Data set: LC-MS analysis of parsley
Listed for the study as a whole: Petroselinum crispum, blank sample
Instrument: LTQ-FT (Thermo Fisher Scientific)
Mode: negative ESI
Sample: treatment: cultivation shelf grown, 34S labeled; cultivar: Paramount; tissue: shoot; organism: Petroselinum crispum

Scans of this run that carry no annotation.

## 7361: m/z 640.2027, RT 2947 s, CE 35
m/z (Th)	RA [%]
580.3167	100.0
598.1863	86.6
301.2353	41.4
463.3365	38.9
579.3847	29.2
596.7266	24.8
622.3774	24.5
313.1965	21.2
302.2346	20.7
300.2041	18.3
608.0984	16.7
612.5779	15.7
618.0055	14.8
464.5674	14.7
462.3601	12.7
326.1940	12.4
476.2783	9.2
346.2512	8.8
478.0505	7.3
449.7957	6.9
494.1816	6.9
557.1878	6.5

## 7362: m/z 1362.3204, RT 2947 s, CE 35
m/z (Th)	RA [%]
677.4565	100.0
680.7704	65.6
1317.0829	31.3
681.4227	17.1

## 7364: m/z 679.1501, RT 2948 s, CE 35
m/z (Th)	RA [%]
635.2614	100.0
646.3373	53.1
618.3824	41.8
660.2574	14.3
647.3052	11.9
586.3361	8.6
619.4232	8.2
628.3136	7.7
645.6547	5.0
661.3793	3.1
521.3868	3.1
617.3244	3.1
629.3956	2.7
587.3680	2.3
585.5485	1.5
542.1060	1.1

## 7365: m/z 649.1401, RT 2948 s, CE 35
m/z (Th)	RA [%]
589.2995	100.0
588.2867	75.0
607.3643	49.7
630.4374	27.8
631.3173	25.1
606.3345	20.8
587.5381	17.2
586.2629	11.9
605.6046	10.0
604.2927	8.8
492.3973	7.9
473.5023	7.2
613.4114	7.1
472.5296	6.9
486.8599	6.8
612.4622	6.7
616.3072	6.5
517.0598	6.0
491.4251	5.6
508.2573	4.9
568.2692	4.0
463.6867	3.9

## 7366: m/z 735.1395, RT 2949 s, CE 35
m/z (Th)	RA [%]
647.2249	100.0
691.2844	4.4
690.5368	3.5
591.3734	2.7
649.2154	2.0
633.3737	1.7
716.3458	1.5
703.3458	1.4
587.2056	1.0

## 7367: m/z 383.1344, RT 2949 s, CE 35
m/z (Th)	RA [%]
179.0310	100.0
323.1279	83.8
341.1444	73.7
164.0577	27.2
245.0385	3.3
221.0992	3.3

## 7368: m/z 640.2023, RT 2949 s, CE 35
m/z (Th)	RA [%]
580.3483	100.0
618.4133	35.5
579.3284	31.6
598.3202	25.1
464.3981	20.7
596.1896	18.3
608.2420	17.0
492.3456	16.3
463.4150	14.3
341.2906	11.4
303.1708	10.5
578.4361	10.1
621.6740	9.0
301.2018	7.5
483.4500	6.1
597.2833	6.0
476.0746	6.0
566.6996	5.5
610.3453	5.5
420.8948	4.9
302.2519	4.8
554.1199	4.8

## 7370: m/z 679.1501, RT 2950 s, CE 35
m/z (Th)	RA [%]
635.2104	100.0
646.2952	40.2
618.2603	28.3
647.4300	8.5
660.2907	8.5
586.3293	5.5
628.3498	4.0
619.4012	4.0
521.3747	2.2
661.2831	1.9
587.4365	1.4

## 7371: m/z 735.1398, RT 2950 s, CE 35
m/z (Th)	RA [%]
647.2015	100.0
690.8795	3.3
587.2864	1.3

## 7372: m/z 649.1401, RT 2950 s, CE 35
m/z (Th)	RA [%]
588.2890	100.0
589.3164	76.9
587.3254	68.7
606.2491	55.7
630.2556	44.7
607.3575	36.6
618.4780	22.8
472.4388	18.5
604.4706	17.3
445.2055	16.5
620.1858	16.0
573.4150	13.0
471.4124	9.4
491.5959	9.1
523.6488	8.2
490.4639	7.6
605.1734	7.3
363.3141	7.2
473.5544	6.9
568.4315	5.7
443.4646	5.6
533.5291	5.3

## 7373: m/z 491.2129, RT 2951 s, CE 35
m/z (Th)	RA [%]
445.2698	100.0

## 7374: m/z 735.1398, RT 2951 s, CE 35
m/z (Th)	RA [%]
648.1432	100.0
591.4207	6.1
650.1091	5.8
704.5101	4.3
692.1372	4.1
634.4339	4.1
592.5214	4.0
633.2935	2.9
579.4238	2.8
560.2521	2.6
706.7405	2.1
718.3480	2.1
547.3946	2.0
564.3782	2.0
644.3112	1.9
367.3630	1.9
646.7462	1.8
445.3965	1.7
394.2257	1.7
471.0373	1.7
717.4084	1.7
559.3290	1.6

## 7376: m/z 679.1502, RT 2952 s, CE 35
m/z (Th)	RA [%]
635.2819	100.0
646.3987	27.2
618.3587	24.6
660.3121	8.5
647.3024	6.3
619.4012	3.6
521.2896	3.5
586.3908	3.4
628.4332	3.1
645.7710	3.0
617.5095	2.4
661.3303	2.1
587.2795	1.7

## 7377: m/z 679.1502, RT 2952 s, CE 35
m/z (Th)	RA [%]
636.3408	100.0
647.3192	74.4
619.2842	56.6
635.2536	40.3
661.3027	23.9
629.3459	11.3
648.4288	9.5
618.1933	8.3
587.2839	8.3
620.3210	6.5
585.9612	5.5
662.3297	3.3
521.3464	3.0
588.3466	2.5
617.0382	1.9
630.4335	1.7
645.5778	1.5
522.2588	1.2
603.4770	1.2

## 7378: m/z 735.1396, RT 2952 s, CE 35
m/z (Th)	RA [%]
647.1964	100.0
691.0731	1.7

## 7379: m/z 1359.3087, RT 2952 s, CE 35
m/z (Th)	RA [%]
677.5286	100.0

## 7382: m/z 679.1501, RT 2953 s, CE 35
m/z (Th)	RA [%]
636.2802	100.0
647.3675	56.6
619.3347	37.8
661.3362	16.7
635.2560	14.8
648.3224	8.8
618.4378	7.9
587.3583	5.6
620.4289	5.5
646.6500	5.0
617.5303	3.8
629.3925	3.1
588.3398	3.0
662.3004	2.9
586.0642	2.9
645.4650	1.7
630.4423	1.6
522.2368	1.6
603.6365	1.1

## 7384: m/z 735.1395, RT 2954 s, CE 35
m/z (Th)	RA [%]
648.3104	100.0
647.3627	10.9
692.2140	3.5
650.1182	2.1
606.4480	1.2

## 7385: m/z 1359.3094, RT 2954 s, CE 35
m/z (Th)	RA [%]
947.1638	100.0

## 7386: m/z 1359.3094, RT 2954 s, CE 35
m/z (Th)	RA [%]
1000.5280	100.0
635.2017	68.6
1254.6232	51.5
1184.6454	38.0
1195.1344	36.2
678.5182	28.2

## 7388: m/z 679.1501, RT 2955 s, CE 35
m/z (Th)	RA [%]
636.3427	100.0
647.4971	78.3
619.4703	65.4
646.8898	33.9
661.3836	30.1
635.2366	18.3
587.4210	16.8
648.4594	14.4
629.4080	12.7
618.4753	12.6
620.5540	7.0
522.4950	6.7
662.3078	5.9
617.3682	3.4
601.5851	2.8
588.2230	2.7
521.2150	2.3
543.5978	2.3
630.4268	2.2
644.4121	2.1
437.4079	2.1
604.4844	2.0

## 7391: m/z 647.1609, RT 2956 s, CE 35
m/z (Th)	RA [%]
587.2645	100.0
605.3135	39.1
629.2049	2.0

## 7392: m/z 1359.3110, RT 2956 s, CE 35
m/z (Th)	RA [%]
634.9092	100.0
727.3178	77.2
993.9608	50.0
1278.3516	35.8
977.6177	34.4
1093.4537	19.2
1239.3899	17.8
1117.3906	16.4

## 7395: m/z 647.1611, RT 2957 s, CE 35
m/z (Th)	RA [%]
587.2480	100.0
605.2372	32.5
629.4025	1.6

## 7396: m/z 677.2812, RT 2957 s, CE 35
m/z (Th)	RA [%]
645.3648	100.0
617.3502	66.8
659.4164	21.6
585.4111	17.6
644.3408	14.5
627.4244	13.8
520.3306	6.8
600.3763	6.5
601.4688	5.5
541.3985	2.5
583.3724	1.5

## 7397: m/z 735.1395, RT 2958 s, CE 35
m/z (Th)	RA [%]
649.2178	100.0
647.2939	7.3
648.1876	5.6
693.1462	4.1
589.3734	2.8
719.4379	1.6
541.2086	1.3
477.1155	1.1
593.5708	1.1

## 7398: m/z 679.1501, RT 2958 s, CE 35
m/z (Th)	RA [%]
637.2479	100.0
636.2879	56.3
635.2307	6.4
648.3093	3.9
662.5480	2.6
663.3896	2.4
620.3398	2.4
621.3607	1.9
505.5403	1.3
649.2202	1.1
588.3729	1.0

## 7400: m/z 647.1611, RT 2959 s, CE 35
m/z (Th)	RA [%]
587.2573	100.0
605.2580	38.0
629.2852	1.5

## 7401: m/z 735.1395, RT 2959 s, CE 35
m/z (Th)	RA [%]
649.3007	100.0
648.3297	19.4
647.1916	9.0
561.4717	4.5
693.0825	4.1
675.4965	4.1
719.3323	3.8
593.5573	3.0
718.3157	2.7
689.3712	1.7
641.5374	1.6
695.2014	1.1
607.4588	1.1
612.9476	1.1

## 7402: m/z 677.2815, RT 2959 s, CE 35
m/z (Th)	RA [%]
645.3935	100.0
617.3452	68.8
659.3436	21.5
585.2808	17.8
644.2003	15.9
627.4151	12.5
601.3821	7.5
600.3425	7.1
520.3422	5.9
541.4512	1.8
583.3976	1.4

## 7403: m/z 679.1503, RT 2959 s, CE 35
m/z (Th)	RA [%]
637.2322	100.0
636.2400	58.8
635.1901	6.6
648.4380	3.9
620.3862	3.7
662.2784	2.8
663.2972	1.9
649.4041	1.2
647.5162	1.1

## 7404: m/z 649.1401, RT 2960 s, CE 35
m/z (Th)	RA [%]
589.3077	100.0
590.2653	65.0
607.2592	54.5
608.2796	36.3
588.4509	23.1
606.2668	19.3
587.3958	10.7
632.2755	6.1
605.2425	2.6
614.3369	2.1
547.2863	1.1

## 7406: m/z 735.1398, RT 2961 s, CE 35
m/z (Th)	RA [%]
649.3214	100.0
648.3784	16.9
647.2274	11.8
719.3443	4.2
692.8096	3.9
561.3853	2.0
693.5707	1.2
714.8928	1.2
635.5239	1.0

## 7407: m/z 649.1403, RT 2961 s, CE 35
m/z (Th)	RA [%]
589.3127	100.0
590.2820	76.8
607.2745	59.4
608.3076	37.4
606.2511	20.4
588.2608	17.5
587.2919	9.6
632.4554	4.6
473.4453	4.0
605.2846	3.5
547.3110	1.6
614.3205	1.5
548.3922	1.4
631.3906	1.3
613.2914	1.1
572.2397	1.1

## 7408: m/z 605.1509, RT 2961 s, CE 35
m/z (Th)	RA [%]
269.0670	100.0
563.2523	59.5
545.1969	47.4
473.2077	34.0
443.2109	6.7
311.1635	4.7
455.2877	2.4

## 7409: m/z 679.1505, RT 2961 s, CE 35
m/z (Th)	RA [%]
637.2261	100.0
636.1387	51.2
620.2274	7.1
648.2201	6.9
663.4195	5.6
662.3676	5.5
651.3728	2.0
621.5127	1.6
505.4430	1.5
650.3873	1.2
649.4377	1.1
660.2333	1.0

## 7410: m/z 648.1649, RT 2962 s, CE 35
m/z (Th)	RA [%]
587.2941	100.0
588.2614	84.2
605.2072	45.0
606.2706	34.4
629.3093	2.3
471.4631	1.1
269.1166	1.0

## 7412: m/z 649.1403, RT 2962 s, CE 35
m/z (Th)	RA [%]
589.2982	100.0
590.2722	77.9
607.2957	42.2
608.3942	32.7
606.4060	19.5
588.3394	16.2
587.2905	5.9
605.6881	5.5
632.3458	3.8
473.3267	1.7
631.2800	1.4
474.3017	1.1
614.4885	1.0

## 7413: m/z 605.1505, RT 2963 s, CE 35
m/z (Th)	RA [%]
269.0656	100.0
563.2430	64.4
545.2935	48.7
473.2659	33.2
443.2203	6.5
311.0470	5.0
455.2452	2.3

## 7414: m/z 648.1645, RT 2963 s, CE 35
m/z (Th)	RA [%]
588.2444	100.0
587.3031	96.5
605.2476	47.7
606.2292	40.9
629.2763	3.2
471.4080	1.8
630.3109	1.8
546.3124	1.1
269.1627	1.0

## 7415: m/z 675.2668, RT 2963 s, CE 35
m/z (Th)	RA [%]
643.3115	100.0
599.4007	56.7
602.0479	1.5
625.3558	1.3
631.1899	1.2

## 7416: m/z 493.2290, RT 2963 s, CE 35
m/z (Th)	RA [%]
447.2769	100.0
474.3727	5.5
475.3867	5.4
431.0670	3.4
174.8046	3.2
349.2686	1.5
432.3468	1.4
331.3372	1.2
289.0871	1.2
361.0145	1.1

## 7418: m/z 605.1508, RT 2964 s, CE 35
m/z (Th)	RA [%]
269.0394	100.0
563.3253	59.0
545.2239	53.6
473.2205	33.1
443.2393	5.0
311.1495	4.6
455.2108	2.5
431.3033	1.1

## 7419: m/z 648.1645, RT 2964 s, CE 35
m/z (Th)	RA [%]
588.2653	100.0
587.2701	98.9
605.2744	49.2
606.2426	46.5
629.3025	3.3
630.2997	2.1
603.3934	1.1
269.2026	1.0

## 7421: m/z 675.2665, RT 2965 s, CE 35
m/z (Th)	RA [%]
643.3821	100.0
599.3571	45.5
557.3908	1.8

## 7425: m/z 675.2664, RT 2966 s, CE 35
m/z (Th)	RA [%]
643.3089	100.0
599.4106	46.5
557.3912	1.4
581.4272	1.1
583.2485	1.0

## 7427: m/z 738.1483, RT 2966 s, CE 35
m/z (Th)	RA [%]
650.2337	100.0
649.2518	20.0
648.2989	12.5
694.4465	6.5
647.5257	5.7
719.3572	5.1
720.4590	3.4
693.3561	2.8
689.3853	2.5
560.6244	2.3
651.2333	2.1
675.6212	2.0
692.1313	1.8
652.0128	1.7
617.6422	1.7
607.8977	1.5
615.7200	1.4
614.2430	1.3
593.5064	1.2
537.3840	1.2
572.8157	1.1
690.5096	1.0

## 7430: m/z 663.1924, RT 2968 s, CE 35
m/z (Th)	RA [%]
619.4004	100.0
645.3144	23.4
545.4606	14.9
407.1962	6.4
627.3299	6.4
487.4344	5.4
563.0727	4.8
541.2786	4.3
648.3799	3.7
584.5403	2.6
283.3517	2.0
621.0991	1.8
534.1036	1.7
561.1146	1.6
433.2448	1.6
587.4026	1.5
605.2823	1.2

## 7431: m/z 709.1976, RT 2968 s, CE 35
m/z (Th)	RA [%]
533.4952	100.0
649.5372	42.1
691.5226	33.8
291.1661	24.3
371.3907	19.8
413.4459	17.3
620.0475	16.5
675.3113	15.1
565.0905	13.1
667.6332	13.1
303.2472	12.6
666.7805	12.5
617.4124	11.8
528.3394	11.0
623.0038	10.1
655.6627	9.9
503.3143	8.0
616.6547	7.5
645.2444	7.2
572.2282	5.3
551.5962	4.5
490.5557	4.2

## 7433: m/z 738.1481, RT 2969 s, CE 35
m/z (Th)	RA [%]
650.2296	100.0
649.3928	21.4
648.1905	14.6
694.0198	6.2
720.2908	4.0
561.5569	3.7
693.1587	3.7
652.2086	3.0
719.3470	2.3
702.2531	2.1
678.4868	1.9
647.1651	1.9
679.3289	1.4
585.3056	1.3
597.2161	1.1

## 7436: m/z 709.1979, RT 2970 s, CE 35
m/z (Th)	RA [%]
533.4738	100.0
667.5014	57.5
665.1953	36.3
691.6843	31.5
649.4825	30.2
673.3763	17.7
529.1227	17.1
371.6790	16.9
359.3789	13.8
547.5156	13.1
565.2811	11.7
646.4306	10.9
623.5219	10.6
542.3863	10.0
647.3097	7.1
690.6638	6.8
540.4711	6.7
659.3019	4.7
648.6818	3.7
513.7589	3.3

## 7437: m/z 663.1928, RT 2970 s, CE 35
m/z (Th)	RA [%]
619.3582	100.0
645.3719	44.5
545.2281	17.0
631.2446	7.2
587.4730	7.1
627.3996	4.9
534.8724	3.8
501.3958	3.0
430.6801	2.9
605.6124	2.9
470.4117	2.3
485.2366	2.2
427.2839	2.2
517.1526	1.6
278.1936	1.6
346.3326	1.5
304.9225	1.5
506.3817	1.4
541.3282	1.2
280.2404	1.2
630.2851	1.1
635.6572	1.1

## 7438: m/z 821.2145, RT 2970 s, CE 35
m/z (Th)	RA [%]
777.3961	100.0
776.7375	7.8
803.2472	1.5
789.3277	1.2

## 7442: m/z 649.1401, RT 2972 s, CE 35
m/z (Th)	RA [%]
589.2729	100.0
607.3354	60.3
588.2336	54.2
606.3199	34.6
631.2689	22.2
587.3403	17.5
613.2682	9.6
630.3340	9.2
605.3072	9.0
473.4025	6.5
559.3113	4.1
472.3159	2.8
569.4058	2.8
545.6761	2.4
604.1768	2.3
546.4886	2.1
547.2629	1.6
529.3635	1.6
615.4688	1.5
566.2841	1.3
487.2704	1.3
568.5833	1.3

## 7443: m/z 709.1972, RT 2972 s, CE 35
m/z (Th)	RA [%]
533.5672	100.0
677.3810	84.2
649.4166	83.9
690.4794	68.4
532.6292	56.1
689.4081	52.5
527.4289	44.0
586.4726	35.7
580.7477	35.3
558.9999	31.3
472.5256	30.9
567.1694	29.4
647.6385	28.5
404.3102	22.4
492.8645	18.9
632.3480	15.1
555.4450	13.3
474.1915	12.7
529.4067	11.7
664.1636	11.0
545.9453	8.9
433.4393	8.9

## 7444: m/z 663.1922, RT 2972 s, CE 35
m/z (Th)	RA [%]
619.2831	100.0
645.2584	42.6
545.2645	20.1
563.2809	7.4
601.4711	1.7
603.2708	1.4
591.4323	1.3
586.5349	1.2
478.3443	1.0
617.3074	1.0

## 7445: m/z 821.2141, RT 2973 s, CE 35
m/z (Th)	RA [%]
777.2898	100.0

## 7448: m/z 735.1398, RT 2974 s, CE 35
m/z (Th)	RA [%]
647.2059	100.0
690.8347	2.6
605.2228	1.1
587.3275	1.0

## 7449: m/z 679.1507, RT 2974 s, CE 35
m/z (Th)	RA [%]
635.2510	100.0
646.3398	6.7
618.4194	3.9
660.3759	1.4
647.4337	1.1
602.3919	1.1
661.5070	1.0

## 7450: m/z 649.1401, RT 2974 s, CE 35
m/z (Th)	RA [%]
588.2714	100.0
606.2427	90.5
589.3021	75.3
607.3239	62.2
605.2333	60.0
587.1800	25.8
630.3476	19.2
631.4183	18.6
473.4534	10.3
613.2766	6.6
546.3809	3.2
523.2468	3.1
612.3472	2.9
270.1599	2.6
269.0998	2.0
544.5312	1.7
564.4558	1.7
471.7418	1.7
569.1846	1.6
528.3249	1.5
547.4216	1.4
491.3367	1.4

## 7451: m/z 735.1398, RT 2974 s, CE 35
m/z (Th)	RA [%]
648.2199	100.0
647.4276	18.7
691.6873	5.7
718.3056	2.6
269.1289	1.4
717.2840	1.1
489.2965	1.0

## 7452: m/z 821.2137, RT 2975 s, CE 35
m/z (Th)	RA [%]
777.2864	100.0

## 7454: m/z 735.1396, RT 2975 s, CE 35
m/z (Th)	RA [%]
647.2031	100.0
690.7390	2.0
605.3180	1.2
